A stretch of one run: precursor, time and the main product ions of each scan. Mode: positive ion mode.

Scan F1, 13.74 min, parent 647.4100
193.1683 52
244.1352 43
266.2217 43
307.1805 33
379.3033 84
391.2158 57
424.2093 35
433.4169 52
447.7612 71
459.2629 76
463.4147 43
489.3872 38
491.3429 57
524.4160 33
540.3467 33
564.4029 79
574.7518 54
585.5023 33
591.3590 100
605.5536 40
611.5492 43
618.3886 43

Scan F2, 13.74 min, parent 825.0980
55.0556 20
100.1111 63
100.1168 54
106.9462 15
123.0948 16
175.1330 17
179.1161 16
215.1664 16
233.1737 31
261.1348 16
306.7364 19
337.2711 16
344.2068 16
350.2784 32
353.2228 16
400.1434 16
452.0453 22
496.3387 100
505.3425 29
656.9493 19
779.4966 16
802.9883 19

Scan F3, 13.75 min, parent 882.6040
101.0575 1
115.0744 2
131.0737 1
177.0912 2
232.1524 1
233.1407 2
328.0990 2
443.2686 2
557.2911 2
557.9000 2
572.9102 5
604.4529 1
610.5276 1
617.9432 2
630.5676 1
634.1240 2
684.5244 2
797.0038 2
822.6204 2
849.1139 2
865.5829 2
882.6039 100

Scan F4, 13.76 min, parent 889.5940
104.0682 23
117.0934 79
175.1400 29
232.8330 21
233.1763 21
233.1927 100
350.7416 17
360.2805 18
429.0919 60
430.1070 43
502.8647 20
527.3947 21
539.3604 24
558.6005 25
581.3908 19
660.5093 25
766.8408 17
813.6520 34
833.6108 21
853.6846 18
861.5768 17
878.6846 17

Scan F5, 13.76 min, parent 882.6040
101.0653 1
165.1599 1
175.1283 1
205.1336 1
217.1381 1
268.2099 1
275.1971 1
337.2229 1
349.2527 1
356.7919 2
373.2487 1
385.7685 1
532.7045 3
557.2931 1
589.9235 1
603.5837 1
649.6816 1
671.0501 2
737.5290 1
814.1469 1
880.5292 1
882.6031 100

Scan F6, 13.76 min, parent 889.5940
113.1080 7
117.0893 6
124.0887 6
125.0961 7
136.0637 5
175.1334 10
215.1636 8
233.1775 20
290.2077 6
291.7204 7
356.1707 16
426.3093 7
429.8315 8
461.2959 8
653.4613 6
681.5801 6
690.4918 10
817.2408 9
830.5587 9
847.6909 7
848.5201 10
889.5826 100

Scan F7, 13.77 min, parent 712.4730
115.0846 1
145.1044 1
157.1014 1
157.1333 1
222.1849 1
265.1074 1
279.1887 1
336.3260 1
381.1101 1
399.3116 1
443.1931 1
460.3006 1
474.7587 1
475.3051 1
487.3755 1
527.5671 1
613.2404 1
615.4860 1
698.9127 1
699.0981 1
712.4799 100

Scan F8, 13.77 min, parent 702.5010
73.0665 41
115.0759 59
117.0889 61
125.1344 48
172.1061 65
178.1440 54
189.1551 100
222.1537 65
251.1693 44
256.0869 43
279.1000 56
298.2441 48
356.3322 44
397.2528 59
445.2780 43
447.2658 89
503.3093 69
520.5082 63
520.8288 56
644.3699 87
663.4552 63
675.4675 43

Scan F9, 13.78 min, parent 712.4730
117.0923 53
131.1028 74
157.1248 43
166.0864 48
173.1199 38
175.1406 64
206.1388 41
239.1501 41
255.1618 69
257.2442 40
263.0929 38
280.0957 41
341.0329 81
405.9992 57
413.8183 43
525.9659 43
536.4561 53
542.2506 41
544.3168 57
566.0735 50
614.5040 41
677.5261 100

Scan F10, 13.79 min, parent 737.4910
100.0923 2
101.1144 3
149.0229 2
158.0911 2
220.2132 2
259.1501 2
297.1588 2
389.1462 2
406.2516 2
437.7253 2
472.2929 2
516.9468 2
562.0854 3
570.3506 4
618.5710 2
653.9771 2
677.2129 2
695.4349 2
723.4267 2
737.4994 100

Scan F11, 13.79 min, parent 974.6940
115.0777 67
115.0829 52
117.0915 99
244.1720 36
279.1705 35
303.2008 35
305.1443 39
354.2540 58
363.1991 38
404.2703 39
432.1407 35
563.3743 82
563.3853 38
664.4403 38
690.4760 38
723.5243 71
786.5485 100
787.0413 65
912.6950 36
913.3232 38
933.9306 41
943.6219 41

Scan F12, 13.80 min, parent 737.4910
103.0715 43
117.0908 98
118.0898 43
147.0893 46
175.1318 52
217.1218 43
231.1577 41
237.2208 43
257.1261 52
299.2877 61
415.1841 52
467.3157 52
539.4534 57
559.4047 46
580.7286 46
608.3902 43
611.8854 50
657.6000 46
666.3131 43
679.4420 46
720.6460 100
734.4601 52

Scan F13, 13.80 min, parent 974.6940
59.0509 8
186.1195 8
222.1568 8
249.1738 6
292.2136 6
300.2347 6
331.7268 8
419.2683 8
470.8155 6
503.3264 11
592.4470 6
711.9617 18
738.5068 6
787.0429 6
872.8255 13
903.6249 6
930.6561 8
941.1187 10
944.6141 6
959.6583 6
961.5900 6
974.7021 100

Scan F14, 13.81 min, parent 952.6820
159.1072 20
175.1291 21
175.1374 30
177.1154 21
233.1841 27
252.1625 19
273.1944 33
302.2186 42
307.2792 22
403.2691 30
435.2652 21
485.8398 42
563.8899 19
619.3219 21
664.4360 21
707.4863 31
747.1322 25
758.0265 100
787.0253 19
841.5386 21
894.6297 22
910.6355 46

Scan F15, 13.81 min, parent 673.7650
97.0666 20
100.1141 20
111.0742 20
115.1152 17
171.1114 18
173.1222 35
175.1412 79
177.1725 40
226.1756 100
232.1729 19
283.0309 46
311.2126 19
387.2287 21
434.4070 22
519.3423 15
545.3687 36
550.1691 20
556.5115 15
589.2463 40
610.5466 15
621.4712 15
639.3994 15

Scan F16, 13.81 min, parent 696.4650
117.0927 100
147.1013 56
157.1023 54
158.1259 54
173.1147 42
199.1240 48
232.1286 54
258.1289 72
309.2834 42
363.1577 42
447.2891 74
496.5647 50
550.3759 50
564.8543 44
617.4230 46
623.0176 46
634.0047 46
643.1775 70
654.9844 50
666.4490 56
679.4220 50
679.5724 50

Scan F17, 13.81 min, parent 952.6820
133.0847 37
157.1228 75
185.1204 40
215.1420 65
302.2096 49
303.2026 48
322.2275 75
346.7297 52
352.2381 52
389.2480 57
447.8293 100
476.8376 46
499.3260 52
545.3566 44
551.5273 43
596.4668 46
679.9918 37
690.9932 40
692.4812 35
822.6403 38
896.6040 87
911.6023 71

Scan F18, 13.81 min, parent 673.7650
123.1205 3
133.0867 5
175.1287 3
215.1785 9
279.0956 3
317.2891 4
329.1854 4
335.2195 3
341.0220 4
350.2629 3
391.9091 3
443.2953 4
459.2869 4
464.3451 3
475.3058 6
487.4757 3
552.4089 4
589.2659 6
596.3845 4
611.4909 5
656.5954 4
673.7707 100

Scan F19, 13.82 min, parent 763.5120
117.0898 2
117.0983 1
188.1061 2
211.1157 1
276.1510 1
282.2278 2
296.1537 2
340.1755 2
457.3775 2
499.7943 2
506.1035 3
556.8622 2
557.3358 3
571.9213 2
621.4177 2
621.9493 2
662.9283 2
695.6042 2
732.6298 2
746.5660 3
749.8854 2
763.5169 100

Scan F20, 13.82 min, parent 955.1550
100.1136 2
101.0664 5
113.0654 1
118.1020 3
134.0869 2
161.0630 1
175.1359 1
186.1205 2
333.2498 1
406.2809 1
416.2953 2
608.4634 1
675.5484 2
691.4818 3
774.5522 1
787.0602 2
850.5031 2
873.7167 2
874.7453 1
909.7510 2
917.5697 2
955.1444 100

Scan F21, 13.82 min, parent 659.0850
91.0578 45
100.1127 27
177.1072 34
224.1676 100
233.1528 27
263.2478 41
283.2726 40
297.1977 26
331.2169 32
390.2551 27
403.2379 26
459.2959 41
462.4404 27
528.7362 32
564.3644 25
588.4984 27
610.7319 36
614.4940 30
625.7704 55
636.9282 36
643.5500 45
645.4064 49

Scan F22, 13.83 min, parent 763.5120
108.0869 52
115.0722 35
128.0710 40
133.0927 60
143.0670 44
145.1016 52
166.1318 100
185.0954 42
245.2243 37
388.2746 42
395.1566 67
405.3607 52
466.3885 33
503.4385 49
545.3638 47
571.2523 57
587.9741 76
661.1597 35
690.9982 37
736.4852 57
755.4703 68
757.8299 37

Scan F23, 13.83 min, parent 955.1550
89.0612 1
99.0809 1
175.1021 1
207.0646 1
406.0710 1
406.3499 1
483.2388 1
491.4045 2
579.4112 1
590.9257 1
638.4479 1
640.9422 1
681.3758 1
690.5696 1
741.4775 1
759.6833 3
770.6422 1
785.4980 1
834.6367 1
845.7197 1
904.6558 1
955.1476 100

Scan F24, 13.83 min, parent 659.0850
99.0831 65
133.0839 32
173.1165 32
177.1199 32
191.1283 31
207.0612 31
269.0269 31
293.1525 31
315.1714 32
315.1994 40
362.3579 100
389.2425 37
405.0903 38
440.3367 38
487.3462 35
542.4832 32
555.4324 32
597.5466 40
616.5440 40
618.3537 82
646.2251 31
649.2427 31

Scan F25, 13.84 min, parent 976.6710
127.1471 2
175.1390 3
481.3555 3
513.3233 2
522.3587 3
564.3810 3
568.7736 2
612.2280 2
646.0614 4
685.9229 2
756.2416 2
776.9628 3
787.0479 2
822.8776 2
891.8434 2
970.3605 4
976.6590 100

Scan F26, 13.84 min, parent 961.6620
175.1299 2
297.1853 2
300.1844 5
313.3142 3
412.2834 11
474.7238 3
529.3314 4
564.1434 2
612.1487 2
787.5670 3
844.5651 3
920.9788 3
933.1273 4
961.6584 100

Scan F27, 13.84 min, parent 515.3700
107.0881 85
173.1336 85
193.0536 71
211.2596 74
233.1753 59
274.1793 82
301.1688 85
359.2194 59
369.2790 68
400.2592 53
411.1909 100
429.2866 59
472.2505 71
476.2289 59
487.0258 62
498.4541 74

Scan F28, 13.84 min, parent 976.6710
100.1117 3
108.0869 2
145.0533 3
149.8974 2
321.1457 5
532.3303 3
537.3931 3
566.2899 3
797.4764 4
818.6062 3
819.1669 2
859.5822 2
891.7528 2
907.5963 7
932.5796 2
959.4602 3
963.3872 2
974.0411 4
976.6584 100

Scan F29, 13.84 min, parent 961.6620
100.1197 5
101.0946 4
157.1305 7
173.1225 6
177.0881 4
233.1685 3
234.1859 4
256.2739 4
259.2097 4
270.7088 3
281.0421 3
386.7833 4
715.4456 3
754.0552 3
786.5527 5
787.5333 4
815.5834 4
849.9816 4
856.9563 4
864.5356 3
943.5893 3
961.6481 100

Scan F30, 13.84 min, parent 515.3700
71.0601 47
139.1100 53
189.9777 91
219.0309 73
219.2018 44
271.1734 51
342.1221 40
393.2711 42
433.3147 42
472.2424 47
475.0173 49
475.2877 44
485.8551 100
498.9532 40

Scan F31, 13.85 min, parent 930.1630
113.0948 8
115.0813 14
117.0885 10
131.0737 7
158.0981 8
186.1285 11
216.1490 18
233.1805 18
255.1626 9
273.1940 14
389.2735 10
438.3111 8
448.8185 9
469.3232 9
506.3629 7
582.0112 13
602.9205 8
637.4317 8
739.5229 12
751.5778 21
787.5534 9
930.1699 100

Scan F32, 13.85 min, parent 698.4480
71.0855 3
100.1111 5
127.1546 4
153.1212 5
157.1285 15
215.1664 7
233.1757 3
348.2163 7
350.2725 3
369.1018 3
383.0267 3
386.1972 4
419.7803 3
447.3051 5
454.8870 3
476.5082 3
536.2703 5
554.3915 4
599.4555 3
669.9413 3
686.4589 3
698.4472 100

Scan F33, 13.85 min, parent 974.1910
134.0954 15
175.1404 29
206.1353 12
227.2046 21
235.1575 16
246.1395 17
256.1676 24
273.1855 73
293.2102 20
302.2019 14
449.3227 15
534.8692 13
534.9805 20
549.4646 25
691.4907 13
708.4970 14
744.9806 14
769.4985 16
787.0303 25
862.8992 13
943.6091 24
974.1786 100

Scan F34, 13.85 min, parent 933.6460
113.0565 2
115.0739 4
175.1311 3
199.1790 3
204.1546 3
212.1537 3
271.2172 3
297.7282 4
327.7572 16
336.7523 11
407.7747 3
424.8175 3
453.3486 4
474.9946 3
475.8125 4
527.3517 3
633.7560 9
666.4368 2
793.4618 2
852.9433 3
926.1800 4
933.6367 100

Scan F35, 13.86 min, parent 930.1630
117.0925 70
143.0950 41
157.1245 73
158.0900 35
173.1242 29
175.1332 40
206.1357 38
233.1778 34
266.1847 66
273.1795 75
331.2334 46
418.2932 41
445.2815 36
505.3691 31
527.8819 35
542.8828 31
565.3845 40
608.4225 32
634.4194 35
737.4608 42
837.5944 49
930.1757 100

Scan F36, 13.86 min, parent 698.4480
104.1076 2
115.0717 2
117.0931 2
129.0941 2
157.1339 2
173.1125 2
173.1245 2
175.1363 3
221.0814 4
255.2360 2
311.2975 2
383.2032 2
389.2534 2
397.3400 2
407.2979 3
456.3684 2
574.5001 2
585.0137 2
613.4754 2
653.4238 5
681.5590 3
698.4564 100

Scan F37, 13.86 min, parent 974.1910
115.0778 36
157.1039 29
186.1163 63
244.1633 26
313.2769 31
467.3174 46
527.8840 63
556.4802 69
579.3615 37
593.5429 100
608.9119 28
619.5387 28
720.5117 46
723.4739 32
764.0545 62
770.5281 41
775.0012 28
876.6955 34
896.0757 31
911.8180 37
951.6212 29
957.6992 41

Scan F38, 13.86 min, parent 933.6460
117.0956 88
173.1235 53
222.1475 84
227.2025 51
233.1654 51
278.6992 51
333.9401 49
336.7433 61
365.7685 100
393.7776 63
394.7882 49
503.2521 53
568.4082 63
614.7421 90
615.0699 80
630.0972 47
656.4206 53
694.6653 67
778.5204 53
787.5477 55
890.6182 65
916.7846 49

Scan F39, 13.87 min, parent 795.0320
81.0343 2
116.1047 2
117.0892 2
175.1416 3
180.1273 1
198.1336 2
234.1848 2
262.2131 3
270.7045 2
281.1933 2
282.7136 2
303.0316 2
366.2910 2
396.2103 1
510.2505 2
551.5066 1
597.4308 2
606.5248 6
710.0605 2
714.5798 3
714.9802 2
795.0306 100

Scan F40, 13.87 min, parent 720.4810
159.1386 27
229.7955 43
291.2055 27
299.7235 28
372.2425 39
389.2361 56
420.2261 45
435.2664 28
454.6534 100
460.2977 43
462.2778 38
473.1267 75
480.4333 66
491.2854 42
607.4163 27
613.4017 28
623.4283 41
651.4456 28
668.4475 39
677.4570 27
718.2783 35
720.4758 54

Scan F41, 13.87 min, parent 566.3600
89.0561 79
119.0897 79
133.0885 69
133.1055 69
151.1425 62
161.0941 62
163.1496 79
197.1334 65
205.1935 62
219.2021 69
237.1852 69
288.2483 62
297.2328 69
372.2287 97
377.1543 83
442.8017 69
450.3020 100
467.2581 72
485.4294 69
538.3090 62
550.5125 72

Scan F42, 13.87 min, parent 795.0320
108.0773 3
117.0901 5
175.1340 8
215.1680 2
233.1706 2
370.3791 2
411.3008 3
493.3804 3
516.8745 2
524.6837 2
541.3207 5
552.5027 2
631.6138 2
639.5305 3
652.9508 2
679.4529 2
702.5520 2
711.4860 2
715.0719 6
750.4500 3
766.5040 3
795.0254 100

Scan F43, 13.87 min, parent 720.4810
131.0746 49
173.0377 39
175.1186 40
205.1500 68
214.1452 40
273.1935 45
297.2965 100
305.1362 48
389.2477 81
468.2693 40
498.3048 66
537.9984 40
600.0774 45
620.3994 40
623.3896 84
624.3951 57
624.4137 42
666.4253 68
675.4067 66
679.4092 48
697.4581 42
720.4916 49

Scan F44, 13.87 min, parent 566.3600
127.1209 30
130.1554 29
186.1218 26
239.2461 43
257.0650 26
281.2346 36
288.7831 29
292.2790 30
324.3327 67
372.3687 41
378.1301 30
393.2551 34
403.1953 34
410.4162 34
439.3749 31
442.3517 27
442.8074 31
443.8019 100
504.3220 80
513.5135 41
530.5217 96
531.3001 34

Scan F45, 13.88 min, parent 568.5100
99.0479 7
244.2323 6
245.2384 8
306.3178 36
307.3296 4
324.3277 25
325.3278 7
532.5097 8
532.5319 5
550.5038 26
550.5247 100
551.5248 42

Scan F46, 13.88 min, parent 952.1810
157.0983 28
273.6953 17
281.2274 21
320.1255 18
331.2226 31
360.2417 18
385.2276 18
441.2914 21
447.3035 17
484.3293 21
484.8271 17
592.4088 17
648.4615 22
707.2136 17
719.4926 21
739.5034 20
855.5761 26
904.5654 20
910.6314 29
911.0999 21
911.1374 41
952.1890 100

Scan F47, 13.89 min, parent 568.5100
244.2261 9
306.3138 9
306.3281 6
324.3319 17
532.5143 5
550.5233 100
551.5153 12
551.5286 19

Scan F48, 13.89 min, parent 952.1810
157.1254 19
175.1403 34
239.1517 12
255.1589 15
291.2205 21
296.1916 30
302.2158 25
331.7279 22
406.3235 23
410.2609 16
476.2224 12
495.3126 12
615.4182 15
619.4166 11
649.4201 17
674.5253 12
708.3843 14
711.9617 12
815.0369 12
816.0813 14
911.5951 12
952.1709 100

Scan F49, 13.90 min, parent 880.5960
127.1409 3
218.1484 3
290.1550 3
428.4165 3
429.3395 3
450.0634 3
486.4651 3
496.2384 4
518.4892 3
581.3558 3
649.4437 3
661.4539 7
715.6272 4
739.5174 3
743.1436 8
768.6533 3
780.2231 5
796.5670 3
837.5707 3
838.0643 3
838.5954 3
880.5830 100

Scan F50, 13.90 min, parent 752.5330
74.1010 28
117.0943 32
131.0400 100
206.1484 41
250.9947 33
275.1617 33
331.7314 33
347.1954 28
359.0948 28
380.3208 32
387.2316 28
512.8263 29
563.3256 57
599.4935 45
629.7412 48
661.4437 32
662.4274 43
671.9471 32
672.6497 36
699.5857 32
712.4155 32
734.5872 33

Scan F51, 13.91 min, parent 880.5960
117.0880 3
219.1349 3
305.8790 3
335.2216 3
403.2152 3
404.7325 2
547.4587 4
564.1132 10
633.3755 5
668.0963 3
676.5853 3
681.4201 3
702.0554 14
763.5457 4
764.3032 3
790.6014 3
798.9210 3
837.6088 4
838.0755 3
838.1050 10
838.6063 6
880.5867 100

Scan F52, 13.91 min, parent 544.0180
87.0422 62
100.1079 54
157.0993 69
231.1349 46
253.1100 79
346.2434 64
371.7370 79
380.2397 100
380.7339 59
399.3849 49
408.2533 49
431.2684 54
438.7798 51
446.3983 51
447.2840 67
450.4850 64
465.3552 59
467.3125 51
499.3024 49
503.3251 51
526.1281 49
526.4989 49

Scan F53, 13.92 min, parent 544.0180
117.0872 47
177.1148 66
181.0346 53
186.1209 55
225.1613 55
286.2289 87
295.1729 50
372.2620 79
428.2402 61
429.2900 100
457.1772 79
458.1999 53
462.3436 53
482.3479 53
485.4242 50
492.5967 47
499.3694 61
504.3899 50
521.5007 63

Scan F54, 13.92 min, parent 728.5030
115.0794 7
117.0931 10
157.1217 14
175.1288 7
210.1462 6
215.1600 6
229.1397 7
305.2312 6
322.1958 9
552.4776 11
565.3692 6
603.4166 13
603.4479 38
604.4554 6
625.4258 13
635.3931 6
648.4873 6
669.4001 8
681.3289 8
682.5557 7
694.4965 6
728.5078 100

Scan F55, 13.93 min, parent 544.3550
89.0619 41
166.1218 44
168.1677 25
175.1296 25
197.1516 33
236.1065 27
261.1493 38
351.2238 37
409.7739 33
419.1281 25
438.7718 25
467.3125 25
476.2509 25
496.9310 100
500.1391 33
504.3294 41
525.3359 30
526.5287 25

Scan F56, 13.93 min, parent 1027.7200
283.0632 100
309.0099 35
427.2963 32
640.4457 50
653.1067 63
692.7731 40
714.0107 42
719.9901 50
725.4407 33
791.5239 35
792.5488 30
815.0610 73
816.0443 30
816.0699 32
817.0480 35
817.5569 40
870.8610 43
880.5520 63
938.9662 40
956.2294 37
986.9526 32

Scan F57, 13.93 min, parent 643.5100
82.0715 38
99.0534 40
117.0917 43
133.0898 50
165.1349 47
177.1069 100
179.1263 45
245.2416 49
265.1721 43
275.2458 68
299.2610 40
336.2828 49
377.2669 40
379.2364 43
402.3044 41
415.2807 43
439.0240 43
470.7768 43
521.9387 43
584.1585 52
607.4487 43
615.0709 86

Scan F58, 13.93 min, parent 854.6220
100.1138 49
100.1299 100
117.0957 42
145.1069 42
206.1422 53
215.1608 49
233.1853 75
235.1635 83
261.1164 83
322.2213 53
403.2929 57
410.7042 57
487.4490 49
524.3696 43
561.2646 62
637.4162 43
705.4460 72
721.8427 64
737.5023 47
802.5190 42
813.6927 43
836.5134 42

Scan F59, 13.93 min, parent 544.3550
91.0516 40
117.0912 44
149.0928 46
157.1207 62
186.1263 58
215.1180 38
221.1886 70
233.1782 62
278.0898 36
295.1794 40
371.7494 46
414.9924 64
445.3447 36
468.3069 36
475.8629 58
503.3183 46
526.4417 40
527.4807 100
535.1538 66

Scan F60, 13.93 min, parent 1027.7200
90.0607 7
204.1502 7
228.2139 6
462.3465 10
764.4405 4
782.1316 7
788.0255 5
794.8757 5
816.0512 8
839.2666 5
859.6219 6
929.3644 6
955.5477 5
1009.6674 5
1027.7262 100

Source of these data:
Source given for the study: cover crops
Preparation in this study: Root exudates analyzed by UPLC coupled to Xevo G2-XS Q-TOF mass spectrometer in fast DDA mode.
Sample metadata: material: root exudate
Project: CoverCrop RootExudates LCMS/MS DDA
MassIVE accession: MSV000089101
